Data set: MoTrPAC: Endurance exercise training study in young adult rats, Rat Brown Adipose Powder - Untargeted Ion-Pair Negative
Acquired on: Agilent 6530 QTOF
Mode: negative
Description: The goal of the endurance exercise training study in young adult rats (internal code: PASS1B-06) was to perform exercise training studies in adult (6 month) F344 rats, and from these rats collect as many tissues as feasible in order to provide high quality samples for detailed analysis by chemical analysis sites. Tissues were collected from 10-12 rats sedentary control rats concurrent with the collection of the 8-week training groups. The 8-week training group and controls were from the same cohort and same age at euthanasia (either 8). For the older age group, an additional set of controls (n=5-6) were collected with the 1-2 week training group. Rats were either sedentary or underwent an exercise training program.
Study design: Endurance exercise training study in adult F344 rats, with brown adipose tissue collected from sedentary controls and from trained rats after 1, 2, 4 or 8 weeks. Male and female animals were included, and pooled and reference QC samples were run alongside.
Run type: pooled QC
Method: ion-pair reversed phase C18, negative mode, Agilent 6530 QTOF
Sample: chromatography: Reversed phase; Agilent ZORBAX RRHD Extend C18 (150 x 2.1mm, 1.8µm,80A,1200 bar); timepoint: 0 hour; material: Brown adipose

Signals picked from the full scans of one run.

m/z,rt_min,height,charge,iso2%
1188.153,14.47,1.7e3,1,-
1042.141,14.48,7.7e3,1,-
1146.885,14.48,6.2e3,1,-
379.141,14.48,6.0e3,-,-
468.093,14.48,5.5e3,-,-
1072.003,14.48,3.3e3,-,-
1188.011,14.48,3.3e3,-,-
1124.005,14.48,3.1e3,-,-
1148.008,14.48,3.1e3,-,-
1013.999,14.48,2.7e3,-,-
987.999,14.48,2.6e3,-,-
468.264,14.48,2.4e3,-,-
1080.988,14.48,2.3e3,-,-
923.994,14.48,1.9e3,-,-
924.995,14.48,1.9e3,-,-
1103.181,14.48,1.7e3,-,-
1061.911,14.50,7.5e3,-,-
794.923,14.50,4.5e3,-,-
472.320,14.50,4.5e3,-,-
1008.000,14.50,3.1e3,-,-
998.002,14.50,3.0e3,-,-
1119.003,14.50,2.5e3,-,-
801.233,14.50,2.3e3,1,-
998.993,14.50,1.9e3,-,-
1137.999,14.52,3.0e3,-,-
402.281,14.52,2.6e3,-,-
716.263,14.52,2.3e3,-,-
886.212,14.52,2.3e3,1,-
556.266,14.52,2.1e3,-,-
907.991,14.52,2.0e3,-,-
930.980,14.52,2.0e3,-,-
939.991,14.52,1.9e3,-,-
1141.129,14.52,1.8e3,1,-
917.982,14.52,1.7e3,-,-
971.183,14.52,1.7e3,-,-
389.292,14.53,6.4e3,-,-
1037.991,14.53,4.9e3,-,-
1166.010,14.53,3.6e3,-,-
1066.987,14.53,2.0e3,-,-
1081.677,14.55,6.4e3,-,-
388.230,14.55,6.1e3,-,-
1166.651,14.55,5.3e3,-,-
280.150,14.55,3.4e3,-,-
291.185,14.55,3.2e3,-,-
1064.001,14.55,3.0e3,-,-
1160.986,14.55,2.6e3,-,-
143.987,14.55,2.2e3,-,-
1022.983,14.55,1.8e3,-,-
1188.006,14.57,2.9e3,-,-
1017.991,14.57,2.2e3,-,-
992.976,14.57,1.9e3,-,-
1075.938,14.58,6.2e3,-,-
283.228,14.58,4.2e3,-,-
603.293,14.58,2.6e3,-,-
255.224,14.58,2.1e3,-,-
611.355,14.58,2.0e3,-,-
1134.989,14.58,1.8e3,-,-
897.980,14.58,1.6e3,-,-
808.567,14.60,7.4e3,-,-
1160.905,14.60,5.4e3,-,-
1005.993,14.60,2.3e3,-,-
527.307,14.62,3.9e3,-,-
738.033,14.62,2.8e3,-,-
1063.989,14.62,2.7e3,-,-
279.154,14.63,7.5e3,-,-
754.495,14.63,6.3e3,1,-
1155.152,14.63,5.5e3,-,-
844.921,14.63,5.1e3,-,-
132.920,14.63,4.3e3,-,-
374.152,14.63,3.8e3,-,-
494.277,14.63,3.4e3,1,-
1071.181,14.63,3.3e3,1,-
776.479,14.63,2.8e3,-,-
631.290,14.63,2.7e3,-,-
609.310,14.63,2.1e3,-,-
607.361,14.63,2.0e3,-,-
324.162,14.63,2.0e3,-,-
1093.006,14.63,1.7e3,-,-
293.169,14.63,1.7e3,-,-
573.342,14.63,1.7e3,-,-
557.412,14.65,7.5e3,-,-
809.572,14.65,6.0e3,1,18
817.258,14.65,3.9e3,-,-
494.312,14.65,3.2e3,-,-
411.079,14.65,2.7e3,-,-
653.059,14.65,2.6e3,-,-
570.311,14.65,2.4e3,-,-
730.594,14.65,2.3e3,-,-
822.579,14.65,1.8e3,1,-
979.460,14.67,5.9e3,1,-
1030.003,14.67,2.1e3,-,-
986.208,14.68,4.6e3,1,-
737.037,14.68,4.1e3,-,-
489.348,14.68,4.0e3,-,-
1065.433,14.68,3.6e3,1,-
478.136,14.68,2.4e3,-,-
551.307,14.68,1.8e3,-,-
493.316,14.68,1.7e3,-,-
647.309,14.70,6.7e3,1,-
1149.403,14.70,5.3e3,1,-
